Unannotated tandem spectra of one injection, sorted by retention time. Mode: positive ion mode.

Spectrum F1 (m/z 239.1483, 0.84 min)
239.1443, 58; 234.0788, 14; 222.1286, 16; 216.9814, 13; 213.1601, 18; 209.0536, 10; 175.1026, 5; 169.9232, 14; 162.0872, 11; 156.9788, 14;
143.0223, 16; 133.0872, 26; 124.9854, 14; 109.0780, 12; 95.0814, 23; 89.0591, 100; 85.1021, 12; 85.0634, 10; 84.9575, 14

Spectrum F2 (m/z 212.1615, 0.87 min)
212.1647, 100; 195.1197, 14; 195.0676, 10; 185.0771, 16; 177.0091, 9; 166.0987, 14; 157.1113, 16; 143.9928, 4; 133.0805, 15; 123.0986, 24;
96.0421, 12; 89.0595, 13; 85.0998, 13

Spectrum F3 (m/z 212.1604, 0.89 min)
212.1609, 100; 210.1144, 17; 195.1179, 15; 185.1069, 16; 177.1079, 11; 162.0255, 5; 162.0046, 12; 161.8598, 6; 156.1017, 11; 130.0876, 11;
114.0554, 19; 112.0269, 19; 105.0390, 20; 95.0851, 14; 93.0683, 13; 89.0613, 11

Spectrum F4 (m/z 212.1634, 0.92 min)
212.1639, 100; 196.9984, 9; 195.1261, 37; 179.0016, 10; 178.0078, 13; 158.0411, 9; 138.0907, 10; 121.0596, 19; 109.1045, 11; 102.9684, 14;
100.0759, 11; 98.0615, 15; 96.0779, 8; 89.0581, 29; 84.0840, 15

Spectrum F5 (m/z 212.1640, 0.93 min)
212.1632, 100; 197.9129, 3; 196.0689, 5; 195.1193, 34; 193.9286, 5; 193.1004, 6; 189.0075, 5; 177.1107, 5; 156.1675, 4; 156.1073, 10;
153.0965, 8; 143.9984, 8; 136.0110, 5; 131.9747, 5; 130.1210, 7; 123.0803, 10; 102.9685, 5; 100.9874, 6; 98.0557, 7; 93.0661, 6;
84.9572, 6

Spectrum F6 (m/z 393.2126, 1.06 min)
393.2092, 100; 391.2922, 3; 389.2379, 3; 369.1445, 3; 350.8697, 2; 349.1920, 3; 348.1898, 2; 347.1845, 15; 335.8556, 2; 333.6565, 3;
333.0323, 3; 332.0280, 4; 329.1730, 10; 327.1606, 2; 322.8097, 3; 306.9474, 2; 305.0518, 2; 303.1834, 2; 302.1272, 2; 283.1898, 3;
275.0596, 3; 263.0917, 3; 255.0679, 2; 227.0414, 2; 221.0672, 2; 215.1408, 3; 199.0205, 2; 194.1217, 2; 193.0745, 3; 152.9996, 3;
149.0211, 13; 143.0050, 4; 137.0784, 2; 129.0531, 4; 123.0384, 2; 97.0284, 2

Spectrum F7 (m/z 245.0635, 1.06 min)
245.0632, 100; 209.7770, 5; 188.0648, 11; 181.1525, 15; 152.0384, 13; 150.0130, 9; 130.9660, 11; 127.0462, 5; 126.9970, 11; 123.1162, 14;
98.1039, 9; 95.0857, 10; 91.0516, 11; 84.9607, 17; 83.1183, 13

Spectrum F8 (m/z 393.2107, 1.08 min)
393.2091, 100; 391.2806, 3; 377.2481, 4; 374.1838, 3; 372.1947, 2; 370.2001, 2; 365.2090, 2; 348.7901, 2; 348.1934, 3; 347.1901, 6;
330.1778, 2; 329.1766, 7; 328.9222, 2; 328.1738, 2; 323.2410, 3; 282.9557, 2; 279.0829, 2; 263.0524, 3; 262.1331, 2; 260.9893, 3;
243.0641, 3; 227.1979, 3; 216.0898, 2; 203.0989, 2; 197.9787, 3; 196.9836, 2; 162.0543, 4; 158.0365, 3; 155.0268, 2; 149.0229, 15;
140.9959, 2; 127.0313, 2; 121.0284, 3; 87.0491, 2; 85.1002, 3; 80.0541, 3

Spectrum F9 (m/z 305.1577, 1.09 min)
305.1546, 100; 303.2365, 6; 303.1429, 7; 293.1556, 2; 286.9146, 6; 263.8904, 4; 262.9028, 4; 257.2314, 4; 254.8852, 4; 245.8949, 6;
243.0429, 8; 227.2002, 9; 210.8971, 3; 202.0341, 5; 197.8934, 5; 183.9888, 12; 183.1071, 4; 136.9859, 5; 123.0772, 5; 118.9198, 4;
112.1191, 5

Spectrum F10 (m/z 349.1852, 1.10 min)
349.1836, 100; 347.1476, 7; 347.0635, 7; 339.2353, 9; 337.2040, 8; 327.1714, 11; 309.2423, 7; 309.1548, 12; 300.9135, 8; 281.0607, 10;
278.9192, 9; 259.9948, 4; 247.0933, 9; 239.1028, 10; 238.0771, 9; 233.0692, 8; 229.0701, 4; 215.0597, 5; 176.0028, 6; 167.9474, 10;
147.1086, 7; 127.0346, 4; 121.1039, 11; 119.0599, 7; 99.9879, 16

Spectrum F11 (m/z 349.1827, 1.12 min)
349.1852, 100; 347.1455, 10; 345.1665, 6; 333.3144, 8; 316.8456, 8; 307.0433, 4; 306.2933, 7; 303.1008, 5; 302.9258, 6; 278.2206, 5;
275.1709, 5; 274.9242, 5; 246.8529, 10; 227.2019, 6; 207.0704, 9; 199.1751, 6; 154.9405, 12

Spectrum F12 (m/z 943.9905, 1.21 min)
943.9920, 100; 940.3349, 5; 922.0273, 9; 901.5735, 6; 881.9733, 5; 878.2545, 8; 865.6392, 7; 865.3566, 10; 797.0865, 4; 796.8904, 8;
796.5648, 6; 770.0018, 4; 764.8099, 11; 717.0181, 5; 707.7220, 5; 690.5266, 8; 681.3576, 5; 667.7578, 7; 620.8341, 10; 612.8610, 10;
599.2681, 7; 591.0657, 5; 576.6067, 12; 510.9379, 6; 487.9991, 7; 472.8387, 7; 471.3948, 7; 426.8837, 8; 383.8625, 13; 83.0235, 16

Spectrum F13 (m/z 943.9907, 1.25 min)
943.9960, 100; 926.2143, 5; 876.5186, 6; 857.1265, 7; 793.7167, 5; 784.7430, 7; 761.0793, 9; 748.4902, 6; 712.5582, 9; 694.3415, 8;
680.5436, 12; 650.3641, 11; 646.9186, 12; 635.2668, 10; 623.3214, 14; 597.4340, 13; 532.8391, 5; 489.0015, 8; 468.8415, 4; 411.9265, 8;
348.8912, 8; 339.2174, 5; 247.8928, 11; 189.0032, 12

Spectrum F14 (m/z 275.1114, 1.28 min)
275.1110, 100; 273.1752, 4; 259.0899, 6; 256.1100, 4; 255.9417, 7; 251.0189, 5; 250.9566, 5; 247.0492, 5; 246.9153, 6; 244.0519, 5;
240.8718, 6; 239.0660, 6; 227.9595, 5; 227.9255, 4; 226.0647, 8; 217.1071, 6; 215.0860, 6; 211.9517, 7; 171.1417, 8; 163.1069, 6;
157.0795, 2; 143.9884, 5; 133.0602, 5; 125.0922, 6; 111.1173, 6; 110.9543, 9; 103.0732, 6; 97.0639, 5; 89.0814, 7

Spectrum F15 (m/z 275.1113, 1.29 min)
275.1089, 100; 273.1636, 6; 257.2455, 4; 239.0796, 8; 237.8653, 3; 233.0122, 5; 229.9944, 11; 216.9349, 5; 211.9924, 6; 205.0130, 7;
203.9379, 6; 186.0137, 5; 185.0090, 8; 181.0377, 4; 170.0835, 7; 164.1492, 6; 161.0178, 6; 149.0944, 7; 118.0041, 9

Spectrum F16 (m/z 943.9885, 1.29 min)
943.9954, 100; 860.9989, 10; 825.0964, 5; 813.1049, 6; 789.1039, 7; 765.8295, 7; 758.4486, 5; 714.0691, 4; 658.9556, 4; 657.4250, 6;
617.7474, 6; 615.2018, 8; 599.9440, 5; 562.6390, 4; 509.0280, 5; 496.1496, 6; 491.2485, 4; 468.8622, 8; 434.8273, 7; 363.1870, 3;
357.2476, 6; 352.1563, 6; 347.0886, 8; 342.2261, 8; 317.0002, 7; 313.0887, 8; 252.9026, 10; 114.0893, 7

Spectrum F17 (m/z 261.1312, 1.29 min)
261.1320, 100; 258.8576, 3; 251.0751, 5; 239.0278, 4; 235.0727, 7; 200.2147, 6; 200.0768, 6; 174.1129, 5; 172.0775, 5; 163.1454, 7;
143.0429, 5; 119.0564, 4; 114.0930, 7

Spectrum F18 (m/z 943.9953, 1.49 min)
943.9937, 100; 870.5418, 11; 865.3788, 8; 858.7326, 17; 783.3542, 11; 756.7878, 12; 750.6370, 14; 715.0197, 9; 705.7191, 9; 702.2670, 5;
671.1238, 7; 581.7523, 12; 529.7840, 14; 405.0956, 9; 398.9349, 10; 346.9490, 8; 339.2194, 11; 292.0935, 16

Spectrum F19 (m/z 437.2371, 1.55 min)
437.2375, 100; 417.3871, 5; 390.2374, 8; 389.2771, 9; 377.2590, 6; 377.1408, 7; 365.1145, 7; 362.2971, 9; 358.8955, 7; 355.1880, 5;
353.2758, 6; 347.1814, 8; 343.8516, 5; 339.2292, 10; 338.1660, 6; 335.1699, 7; 326.1548, 6; 324.0617, 6; 319.0434, 6; 317.2016, 8;
315.0805, 8; 313.2082, 6; 305.7161, 7; 302.8041, 6; 289.9188, 8; 279.1040, 6; 257.1731, 6; 235.9749, 8; 222.9972, 6; 209.0611, 6;
171.1393, 7; 145.0985, 5; 143.1260, 11; 119.0068, 11; 113.9624, 6; 107.0846, 6

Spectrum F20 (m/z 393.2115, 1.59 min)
393.2127, 100; 371.1740, 5; 370.2029, 6; 360.2195, 5; 348.2032, 6; 347.1772, 8; 345.1855, 6; 343.0750, 7; 333.1423, 9; 329.1606, 3;
327.1542, 3; 325.1363, 6; 325.0511, 6; 303.8715, 4; 303.2194, 7; 283.0993, 6; 262.8175, 6; 251.0510, 5; 246.9090, 4; 241.0562, 4;
217.0112, 5; 211.1061, 6; 209.1323, 9; 203.0943, 8; 202.9981, 5; 192.0755, 5; 190.9612, 5; 179.0518, 7; 176.9890, 7; 173.0133, 3;
149.0234, 46; 148.9888, 4; 147.0184, 8; 133.0833, 5; 121.0270, 7; 116.9661, 6

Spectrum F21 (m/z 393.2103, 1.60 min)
393.2093, 100; 387.2791, 2; 387.2187, 3; 377.0858, 3; 376.1714, 3; 365.2080, 4; 361.0225, 2; 348.1915, 3; 347.2558, 3; 347.1919, 3;
345.1988, 3; 345.1096, 3; 341.0583, 2; 337.2169, 4; 329.1762, 10; 311.1678, 3; 309.9832, 2; 296.9158, 3; 294.9132, 3; 279.2248, 3;
278.8244, 3; 269.2217, 3; 215.0359, 2; 207.0572, 3; 189.0404, 3; 180.0996, 3; 179.1214, 3; 175.0055, 3; 167.0308, 5; 163.0137, 3;
156.0637, 3; 149.0216, 7; 142.9520, 2; 136.9915, 2; 130.9817, 2; 125.0641, 3

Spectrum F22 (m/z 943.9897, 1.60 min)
943.9932, 100; 929.3115, 13; 928.7760, 11; 861.2508, 13; 850.9147, 8; 842.8425, 7; 828.8757, 9; 826.3220, 11; 790.3412, 13; 716.1567, 5;
700.9565, 9; 698.7103, 12; 690.1086, 8; 688.5845, 10; 666.3972, 23; 660.3773, 11; 601.9404, 10; 580.2295, 7; 556.7762, 17; 455.9017, 13;
428.8871, 14; 394.8539, 13; 377.1177, 10; 377.0839, 9; 317.0714, 12; 297.0337, 14; 283.0276, 10; 279.0131, 14; 204.0602, 17; 145.1016, 16

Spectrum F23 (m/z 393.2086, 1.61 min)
393.2106, 100; 391.0507, 4; 388.3597, 5; 369.1022, 8; 367.1915, 4; 366.1945, 4; 365.2017, 13; 364.9268, 4; 355.1819, 4; 354.8325, 8;
353.1867, 4; 347.1829, 8; 345.2122, 5; 343.2437, 5; 337.1674, 4; 336.0620, 6; 335.1685, 5; 334.8731, 7; 329.1701, 6; 315.2021, 5;
312.1793, 6; 309.1333, 5; 305.1233, 6; 299.0605, 4; 274.0309, 4; 251.0821, 10; 167.0345, 5; 167.0127, 4; 165.0363, 8; 162.0671, 8;
150.0245, 6; 149.0244, 17; 147.1161, 5; 128.8645, 5; 121.0270, 8; 92.0630, 5

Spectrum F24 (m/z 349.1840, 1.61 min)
349.1789, 100; 347.2603, 7; 347.2104, 10; 330.8606, 4; 311.2023, 6; 309.1646, 12; 300.9081, 6; 294.1313, 4; 284.1263, 7; 282.0233, 5;
237.0148, 5; 234.0811, 8; 217.1012, 4; 199.1694, 7; 196.8816, 6; 195.0515, 6; 189.0578, 9; 131.0003, 8; 103.0408, 15

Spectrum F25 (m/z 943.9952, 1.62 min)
943.9897, 100; 831.5388, 5; 737.8652, 11; 730.2941, 4; 725.5611, 5; 700.0335, 7; 691.9535, 6; 664.5074, 5; 638.8420, 5; 613.3332, 9;
612.8304, 6; 592.7946, 5; 536.4631, 7; 535.6457, 8; 514.0963, 3; 458.7014, 13; 429.1549, 9; 335.1608, 7; 280.8566, 3; 237.9429, 7;
196.0971, 12; 173.0758, 8; 145.0142, 7

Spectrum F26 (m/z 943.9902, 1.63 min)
943.9950, 100; 941.4327, 8; 927.8568, 6; 924.3598, 8; 855.7982, 8; 742.3782, 7; 706.6103, 9; 691.1997, 5; 586.0645, 11; 570.8166, 10;
476.7560, 5; 470.1842, 10; 297.9420, 7; 162.0242, 10; 158.9662, 9; 127.1152, 11

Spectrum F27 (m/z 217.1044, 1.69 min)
217.1069, 100; 211.2065, 6; 204.0440, 9; 199.1449, 8; 193.1242, 4; 185.0629, 10; 182.9536, 12; 180.9998, 8; 170.9612, 3; 169.9195, 7;
144.0794, 6; 91.0171, 10; 75.0259, 6

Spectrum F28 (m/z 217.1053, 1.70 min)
217.1051, 100; 181.1594, 10; 165.9965, 7; 154.0045, 7; 151.9402, 11; 137.0962, 7; 84.0798, 6

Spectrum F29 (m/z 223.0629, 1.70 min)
223.0655, 100; 219.0598, 51; 209.0162, 67; 207.1138, 30; 205.1932, 44; 191.9703, 63; 188.1270, 74; 178.1198, 49; 164.9126, 15; 161.1326, 37;
151.1480, 41; 133.9948, 44; 121.1016, 36; 84.0898, 36

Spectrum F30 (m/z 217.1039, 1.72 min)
217.1028, 100; 213.0168, 9; 200.8780, 12; 194.9473, 15; 162.1355, 13; 152.9982, 9; 144.0816, 27; 138.9509, 11; 109.1105, 15; 97.1040, 16

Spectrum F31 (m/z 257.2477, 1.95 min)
257.2493, 73; 251.0836, 17; 240.1451, 31; 239.1485, 100; 221.0963, 23; 203.1781, 11; 203.1479, 12; 200.1068, 18; 199.9127, 18; 178.1153, 20;
173.1465, 5; 167.0867, 18; 151.0976, 17; 149.1309, 18; 145.1224, 12; 127.1143, 10; 125.1032, 12; 121.0817, 17; 109.1026, 23; 103.0741, 29;
95.0821, 15; 89.0596, 14; 87.0444, 16; 85.0982, 10; 82.0667, 14

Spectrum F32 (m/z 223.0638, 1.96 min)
223.0625, 100; 209.0791, 58; 209.0133, 69; 207.0343, 55; 203.0347, 42; 199.9532, 42; 199.0647, 56; 197.9408, 29; 188.1241, 42; 177.0531, 63;
160.9565, 82; 159.9648, 45; 159.0696, 40; 139.1149, 66; 135.1152, 55; 119.0196, 69; 111.9557, 50; 95.9695, 58

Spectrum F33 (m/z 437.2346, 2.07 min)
437.2332, 100; 435.3431, 6; 434.1421, 10; 425.4978, 9; 422.2094, 7; 408.0321, 12; 407.1979, 12; 401.9099, 9; 393.2616, 9; 377.3325, 14;
373.1802, 16; 372.8523, 12; 360.9776, 7; 357.2225, 12; 334.8481, 17; 332.9434, 6; 303.1782, 12; 272.7890, 5; 258.9205, 12; 258.0884, 14;
255.1636, 12; 244.8272, 14; 227.1954, 17; 218.9449, 11; 213.0300, 7; 206.0772, 10; 206.0554, 7; 175.1120, 12; 168.9239, 12; 156.9369, 12;
152.8889, 10; 140.0665, 13

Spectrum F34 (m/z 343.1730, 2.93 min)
343.1726, 100; 341.1684, 9; 327.2000, 5; 325.2624, 5; 323.1082, 5; 308.1842, 5; 293.1162, 5; 271.1331, 7; 263.1480, 5; 257.1670, 5;
247.0992, 6; 239.1622, 4; 237.9230, 5; 237.0757, 5; 228.1229, 5; 220.0959, 6; 216.0642, 5; 214.1221, 6; 199.1110, 6; 193.1025, 5;
185.0262, 10; 178.1166, 5; 177.1084, 5; 163.0767, 11; 149.0941, 6; 136.0732, 5; 123.1239, 4; 119.0762, 7; 108.0873, 6; 107.0525, 7;
105.0654, 5; 102.9704, 5; 99.0432, 6; 95.0835, 11; 83.0840, 4; 81.0343, 5

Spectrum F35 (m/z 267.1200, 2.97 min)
267.1214, 100; 258.9210, 5; 208.1056, 5; 207.1018, 28; 203.1758, 5; 202.8692, 5; 189.0804, 4; 186.1443, 5; 163.0304, 3; 159.1185, 5;
157.0649, 5; 143.0782, 7; 133.0623, 6; 123.1137, 6; 123.0824, 6; 121.0990, 8; 121.0206, 6; 108.0447, 4; 98.9855, 8; 95.0839, 5;
91.0523, 6; 83.0134, 6; 77.0409, 5

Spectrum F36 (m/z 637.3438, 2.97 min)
637.3417, 100; 635.3675, 3; 635.3273, 2; 634.8576, 3; 634.3541, 3; 633.8353, 3; 591.3445, 5; 547.3293, 2; 461.7436, 2; 458.1252, 2;
454.2940, 2; 416.2831, 2; 395.0696, 2; 387.1914, 2; 357.7988, 2; 344.1668, 2; 299.1404, 2; 291.1769, 3; 232.1376, 2; 221.1420, 6;
219.1206, 2; 210.1186, 4; 203.1464, 2; 199.1230, 2; 188.1038, 6; 187.0981, 2; 177.1118, 14; 175.0969, 3; 166.0879, 4; 164.1151, 2;
134.0885, 2; 133.0866, 20; 107.0704, 3; 97.0652, 3; 89.0586, 41; 87.0428, 3

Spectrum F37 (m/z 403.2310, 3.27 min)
403.2309, 100; 401.2743, 2; 401.2463, 2; 401.2097, 4; 377.1480, 4; 368.3144, 2; 365.3198, 2; 349.2138, 2; 325.2095, 2; 322.2189, 2;
258.1021, 2; 235.1019, 5; 211.1521, 2; 209.1319, 2; 207.0907, 12; 206.0851, 3; 205.0772, 2; 197.1285, 2; 195.0744, 2; 193.0489, 4;
192.0793, 4; 189.1631, 2; 181.1236, 2; 181.0872, 2; 180.0811, 4; 178.0778, 2; 164.0481, 3; 163.0570, 2; 161.1304, 2; 153.0687, 3;
128.1067, 2; 121.0815, 2; 105.0679, 5; 93.0726, 2; 80.0538, 2; 79.0564, 2

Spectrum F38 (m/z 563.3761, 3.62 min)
563.3754, 100; 561.3230, 12; 560.7997, 1; 560.3124, 1; 545.3248, 1; 503.3138, 1; 501.3090, 1; 497.2567, 1; 485.4193, 1; 419.2294, 1;
413.1394, 1; 382.1883, 1; 333.1502, 1; 317.1894, 1; 287.1483, 1; 278.1164, 1; 275.1062, 1; 190.1345, 1; 183.1344, 1; 179.1246, 1;
177.1124, 1; 169.1074, 1; 168.1099, 1; 166.0834, 1; 146.0930, 1; 144.0753, 1; 141.0721, 1; 139.0726, 1; 139.0407, 1; 135.0225, 1;
133.0822, 1; 113.0185, 1; 112.0863, 1; 93.0682, 1; 89.0577, 1; 81.0706, 1

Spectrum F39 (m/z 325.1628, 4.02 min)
325.1580, 100; 323.2645, 14; 323.1787, 40; 310.0062, 4; 308.2554, 6; 307.2437, 6; 302.1086, 3; 285.2753, 6; 279.2381, 6; 269.1643, 4;
266.1441, 6; 266.0857, 4; 265.2591, 4; 265.1431, 24; 263.1612, 19; 247.0905, 4; 227.2014, 4; 205.1581, 5; 189.1610, 6; 185.1324, 4;
171.0085, 4; 157.0455, 6; 149.1324, 7; 147.1053, 3; 137.1306, 7; 135.1171, 4; 133.1014, 10; 125.0995, 3; 123.1145, 18; 116.0614, 4;
109.1016, 9; 95.0835, 4; 91.0550, 4; 89.0575, 3; 85.0606, 4; 81.0716, 12

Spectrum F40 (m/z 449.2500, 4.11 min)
447.3174, 2; 411.3328, 2; 331.1965, 4; 330.2009, 3; 329.1953, 20; 327.2166, 7; 285.1469, 2; 269.1774, 11; 267.1974, 4; 209.1555, 5;
189.1580, 2; 171.1376, 2; 167.1475, 2; 150.1350, 14; 149.1322, 100; 129.0515, 3; 121.0995, 8; 119.0850, 3; 108.0901, 3; 107.0858, 17;
95.0845, 6; 94.0713, 2; 93.0687, 11; 81.0694, 2; 79.0537, 3

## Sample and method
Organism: Homo sapiens
Mass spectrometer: maXis
Extract: 90% ethanol-water
Material: feces (swab extract)
Title: AMG Veg 500 09222016
